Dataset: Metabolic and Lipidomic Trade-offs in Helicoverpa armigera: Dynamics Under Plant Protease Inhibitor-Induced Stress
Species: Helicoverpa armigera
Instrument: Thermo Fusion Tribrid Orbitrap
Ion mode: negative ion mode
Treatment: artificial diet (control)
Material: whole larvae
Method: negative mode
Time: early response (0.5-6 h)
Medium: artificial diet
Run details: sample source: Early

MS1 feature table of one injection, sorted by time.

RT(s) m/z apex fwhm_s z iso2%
618 539.468 1.1e4 18 - -
618 603.501 1.0e4 27 - -
618 787.562 9.8e3 16 - -
620 943.475 6.6e4 7 - -
620 725.486 6.3e4 11 1 -
620 570.475 5.9e4 11 - -
620 796.469 5.0e4 9 - -
620 916.455 4.6e4 9 - -
620 540.464 4.0e4 11 1 -
620 681.533 3.5e4 18 - -
620 582.475 2.1e4 11 - -
620 770.453 1.9e4 9 - -
620 395.353 1.7e4 16 - -
620 723.518 1.7e4 9 - -
620 616.461 1.1e4 16 - -
620 588.448 1.0e4 23 - -
623 739.472 8.4e4 18 1 -
623 565.485 4.5e4 26 - -
623 822.473 2.4e4 18 - -
623 732.590 2.4e4 14 - -
623 611.446 1.8e4 11 1 -
623 790.517 1.6e4 32 - -
623 809.519 1.2e4 12 - -
627 712.458 4.2e4 16 - -
629 852.567 2.7e4 14 - -
629 206.893 2.5e4 16 - -
630 206.644 4.8e4 19 - -
630 826.484 4.1e4 14 - -
630 819.563 3.6e4 16 - -
630 827.477 2.1e4 18 - -
630 713.540 1.0e4 14 - -
630 870.591 9.1e3 21 - -
630 906.615 9.1e3 14 - -
632 738.550 8.4e4 12 - -
632 738.467 7.8e4 11 - -
632 206.890 4.4e4 18 - -
632 715.565 2.0e4 18 1 -
632 559.474 1.8e4 32 1 -
632 735.526 1.5e4 25 - -
632 566.489 1.1e4 28 - -
